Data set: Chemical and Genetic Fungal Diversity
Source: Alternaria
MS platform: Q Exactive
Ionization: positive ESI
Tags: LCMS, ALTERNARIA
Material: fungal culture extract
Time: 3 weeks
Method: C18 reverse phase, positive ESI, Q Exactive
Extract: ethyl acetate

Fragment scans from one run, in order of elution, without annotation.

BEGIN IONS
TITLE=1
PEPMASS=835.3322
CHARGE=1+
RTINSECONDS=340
336.0030 150
345.0157 61
374.0548 43
392.0651 999
393.0680 105
419.1741 125
448.1276 862
449.1306 115
END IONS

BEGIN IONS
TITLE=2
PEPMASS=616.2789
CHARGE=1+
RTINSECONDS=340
419.1744 999
420.1776 112
END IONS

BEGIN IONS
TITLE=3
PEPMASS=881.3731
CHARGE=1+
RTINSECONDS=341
314.1875 41
336.0025 153
345.0155 74
392.0653 999
393.0684 310
419.1741 108
448.1279 788
449.1316 308
450.1355 61
452.2411 183
469.1529 94
494.1570 44
521.2241 51
535.1875 73
549.2109 104
563.2197 63
569.1912 63
576.2281 41
577.2369 97
578.2422 102
593.1910 94
604.2205 108
607.2112 66
622.2311 693
623.2330 145
640.2411 170
641.2431 47
666.2576 172
684.2676 102
END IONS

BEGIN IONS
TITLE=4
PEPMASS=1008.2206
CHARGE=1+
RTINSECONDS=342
392.0650 89
448.1276 88
497.0756 82
509.0041 57
536.0629 61
565.0646 109
811.1163 999
812.1194 231
END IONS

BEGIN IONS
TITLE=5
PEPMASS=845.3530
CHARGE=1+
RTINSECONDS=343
173.1321 48
227.1787 55
336.0030 144
345.0154 55
374.0547 42
392.0653 975
393.0681 113
412.0919 57
448.1278 999
449.1310 148
510.1426 40
604.2215 118
END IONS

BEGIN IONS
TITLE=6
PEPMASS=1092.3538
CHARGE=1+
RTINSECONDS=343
336.0027 173
345.0152 76
374.0545 48
392.0648 999
393.0675 104
448.1271 961
449.1301 122
END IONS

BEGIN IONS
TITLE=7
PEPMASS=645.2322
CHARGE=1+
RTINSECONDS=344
336.0029 155
345.0156 69
374.0547 45
392.0653 966
393.0681 98
448.1278 999
449.1306 134
END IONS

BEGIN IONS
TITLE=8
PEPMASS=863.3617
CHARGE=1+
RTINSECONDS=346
311.0439 60
336.0029 147
345.0157 54
374.0546 46
392.0652 994
393.0681 163
448.1276 999
449.1306 195
END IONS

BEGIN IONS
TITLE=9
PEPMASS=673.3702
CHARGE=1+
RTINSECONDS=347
177.0878 999
207.0984 887
253.1401 46
283.1506 341
END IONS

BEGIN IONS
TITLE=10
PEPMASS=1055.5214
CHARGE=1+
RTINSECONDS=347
336.0028 97
392.0650 801
393.0678 68
448.1274 999
449.1304 102
1055.5203 77
END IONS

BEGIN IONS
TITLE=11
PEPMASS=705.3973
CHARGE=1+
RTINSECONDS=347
177.0879 987
207.0984 999
208.1018 49
253.1400 51
283.1506 438
301.1610 99
377.2134 51
END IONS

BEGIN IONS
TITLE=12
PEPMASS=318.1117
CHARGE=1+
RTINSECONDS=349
60.0445 77
254.0691 116
272.0800 999
273.0835 58
277.0858 59
290.0905 297
295.0957 287
318.1126 56
END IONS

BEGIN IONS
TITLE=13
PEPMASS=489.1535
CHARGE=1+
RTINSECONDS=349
336.0030 219
345.0156 96
374.0548 54
392.0652 999
393.0681 112
448.1277 662
449.1308 95
END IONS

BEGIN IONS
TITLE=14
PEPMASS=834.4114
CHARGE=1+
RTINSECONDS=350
392.0652 60
419.1744 999
420.1754 142
437.1919 112
448.1278 57
END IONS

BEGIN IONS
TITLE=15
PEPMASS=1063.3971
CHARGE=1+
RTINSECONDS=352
392.0652 196
419.1743 999
420.1765 100
448.1276 184
630.3808 46
END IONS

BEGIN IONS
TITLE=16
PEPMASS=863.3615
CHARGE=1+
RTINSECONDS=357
336.0029 138
345.0156 51
392.0652 922
393.0679 216
448.1277 999
449.1306 303
450.1338 47
476.1223 54
535.1877 50
565.2099 47
604.2202 53
622.2308 116
666.2576 101
END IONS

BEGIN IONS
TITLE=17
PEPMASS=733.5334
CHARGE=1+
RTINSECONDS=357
60.0445 753
282.2784 208
300.2888 244
318.2992 999
319.3025 147
END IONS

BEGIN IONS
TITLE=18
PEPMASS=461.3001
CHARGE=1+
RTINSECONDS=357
119.0836 83
210.0369 137
210.1122 118
282.1096 60
350.0174 89
359.0313 51
370.2368 112
380.2210 95
398.2315 153
406.0811 491
420.2135 999
421.2171 189
425.2669 66
END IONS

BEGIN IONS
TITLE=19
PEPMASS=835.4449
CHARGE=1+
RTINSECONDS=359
210.0366 85
392.0651 71
419.1743 143
420.2141 999
421.2173 174
437.1914 363
438.2198 114
448.1282 88
END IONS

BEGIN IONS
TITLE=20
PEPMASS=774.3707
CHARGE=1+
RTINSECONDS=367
336.0031 124
345.0156 46
382.0938 219
392.0653 999
393.0682 120
448.1278 921
449.1309 135
END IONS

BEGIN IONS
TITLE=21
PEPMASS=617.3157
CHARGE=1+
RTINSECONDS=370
210.0370 102
220.0941 127
376.1871 116
420.2138 512
421.2178 64
531.2817 33
573.2927 138
575.3113 25
617.3167 999
END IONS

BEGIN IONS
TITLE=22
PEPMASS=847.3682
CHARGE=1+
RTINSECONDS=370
175.1481 42
201.1634 86
336.0031 166
345.0155 46
350.0541 41
374.0541 41
392.0653 999
393.0688 113
432.0968 123
443.0866 44
448.1280 785
449.1319 144
476.1227 213
606.2388 91
650.2630 47
END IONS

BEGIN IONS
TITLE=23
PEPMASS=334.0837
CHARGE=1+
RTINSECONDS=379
151.0726 48
158.9736 99
163.1480 59
164.1512 83
176.9840 50
188.0551 77
189.0585 46
205.1196 237
252.0302 67
270.0417 649
271.0446 48
288.0522 722
289.0547 57
293.0576 999
294.0606 85
305.1934 68
311.0681 233
334.0837 407
END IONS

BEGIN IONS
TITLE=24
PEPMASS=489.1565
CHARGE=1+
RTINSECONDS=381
336.0030 218
345.0157 96
350.0546 42
374.0550 54
392.0652 999
393.0682 123
448.1277 486
449.1309 78
END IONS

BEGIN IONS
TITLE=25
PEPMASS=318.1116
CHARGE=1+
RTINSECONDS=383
60.0445 130
254.0690 108
272.0799 999
273.0835 62
277.0850 77
290.0903 313
295.0957 336
313.1060 44
318.1127 75
END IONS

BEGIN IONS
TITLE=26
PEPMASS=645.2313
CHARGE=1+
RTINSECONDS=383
336.0030 179
345.0160 59
367.1777 50
374.0556 43
392.0653 999
393.0680 95
448.1277 764
449.1308 104
END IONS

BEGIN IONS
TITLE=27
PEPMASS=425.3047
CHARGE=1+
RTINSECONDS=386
69.0698 210
71.0854 999
81.0697 235
83.0854 127
93.0698 93
95.0853 199
99.0802 88
107.0853 487
109.1010 125
121.1010 105
123.1166 126
145.1007 72
159.1166 79
171.0798 77
171.1162 97
173.0959 116
177.1634 232
183.1163 213
187.1115 73
195.1163 116
211.1113 455
213.1271 103
223.1475 73
225.1271 89
229.1578 95
235.1475 81
251.1787 657
252.1823 85
265.1581 122
277.1946 155
293.1892 356
305.1890 77
319.2044 207
389.2833 252
407.2970 162
425.3089 539
END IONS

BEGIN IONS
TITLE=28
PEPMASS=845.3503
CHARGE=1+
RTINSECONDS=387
336.0029 144
345.0156 52
392.0652 999
393.0680 119
448.1277 932
449.1307 141
END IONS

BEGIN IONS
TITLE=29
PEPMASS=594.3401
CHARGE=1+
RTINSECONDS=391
114.0545 84
157.0969 43
173.1324 43
188.0546 94
192.0627 999
193.0660 45
194.1173 107
198.1119 100
229.1949 56
425.2649 500
426.2679 78
453.3039 61
467.2850 40
481.3006 53
493.2547 90
594.3368 419
END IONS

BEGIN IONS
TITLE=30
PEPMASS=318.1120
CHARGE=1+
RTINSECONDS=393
60.0439 74
236.0576 40
254.0688 123
272.0799 999
273.0833 57
277.0853 69
290.0904 309
295.0956 325
318.1125 73
END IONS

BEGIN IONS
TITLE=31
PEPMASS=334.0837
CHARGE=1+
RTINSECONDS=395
158.9735 87
163.1478 43
164.1511 58
176.9840 44
188.0549 59
189.0585 41
252.0301 64
270.0417 663
271.0449 49
288.0522 705
289.0547 57
293.0576 999
294.0605 94
305.1935 51
311.0681 236
315.1938 41
334.0838 427
END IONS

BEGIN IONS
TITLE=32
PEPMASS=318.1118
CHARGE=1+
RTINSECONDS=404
60.0445 74
254.0690 117
262.1436 54
272.0799 999
273.0833 60
277.0855 69
290.0903 298
295.0957 346
313.1064 46
318.1124 86
END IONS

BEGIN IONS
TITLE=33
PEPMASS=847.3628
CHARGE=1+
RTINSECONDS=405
201.1631 67
336.0028 157
345.0158 62
392.0654 999
393.0683 240
432.0960 103
448.1279 734
449.1318 211
476.1228 130
606.2390 47
END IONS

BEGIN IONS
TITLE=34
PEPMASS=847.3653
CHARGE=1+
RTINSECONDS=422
105.0696 42
145.1010 53
175.1478 56
201.1633 167
229.1944 55
336.0031 159
345.0167 61
350.0540 55
351.0617 41
374.0543 45
391.0559 53
392.0651 999
393.0679 112
395.0502 46
406.0811 57
409.1321 46
432.0961 178
443.0866 49
448.1279 750
449.1322 156
476.1223 256
477.1259 45
487.1143 46
489.1545 40
606.2370 138
650.2625 63
END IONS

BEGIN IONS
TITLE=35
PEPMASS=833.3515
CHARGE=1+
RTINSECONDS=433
184.0731 90
187.1477 90
201.1633 41
336.0031 147
345.0165 66
350.0554 51
351.0621 48
374.0545 41
378.0491 174
392.0652 999
393.0677 119
395.0529 59
395.1152 41
412.0913 101
422.0757 45
432.0961 136
434.1125 163
448.1279 745
449.1317 148
476.1232 194
567.1769 41
592.2220 110
636.2465 59
END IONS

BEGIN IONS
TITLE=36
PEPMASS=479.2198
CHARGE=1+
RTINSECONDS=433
353.2076 155
394.1672 337
412.1782 999
413.1819 109
430.1891 96
434.1900 53
435.1942 461
436.1976 78
456.2045 63
END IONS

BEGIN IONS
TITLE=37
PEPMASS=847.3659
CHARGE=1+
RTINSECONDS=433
145.1008 47
175.1478 56
201.1633 138
229.1946 59
336.0032 149
345.0154 63
350.0550 56
374.0549 41
391.0562 46
392.0652 999
393.0681 118
395.0509 43
406.0803 46
432.0962 178
443.0880 51
448.1278 784
449.1321 143
476.1226 259
477.1264 44
487.1146 43
489.1542 40
606.2370 118
650.2620 62
END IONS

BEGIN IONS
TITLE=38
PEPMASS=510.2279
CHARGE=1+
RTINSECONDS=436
434.1747 431
435.1778 64
468.3155 288
469.3196 66
478.2008 999
479.2041 156
510.2249 90
END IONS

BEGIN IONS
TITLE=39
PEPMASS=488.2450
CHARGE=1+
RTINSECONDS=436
198.1122 53
222.0582 49
239.1263 52
290.0836 69
302.0834 55
314.1736 48
336.0035 143
345.0154 76
374.0556 45
392.0653 776
394.1829 51
412.1929 999
413.1955 149
447.2860 472
448.1276 438
448.2894 63
452.2393 117
453.3170 69
456.2188 137
END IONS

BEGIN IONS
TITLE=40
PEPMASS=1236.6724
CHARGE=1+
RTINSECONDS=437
201.1631 45
230.0327 42
394.1670 530
395.1703 54
412.1777 999
413.1810 99
430.1883 67
435.1935 398
436.1966 49
456.2041 45
681.3168 44
749.3791 470
750.3821 95
793.4055 594
794.4088 125
837.4310 208
838.4337 46
END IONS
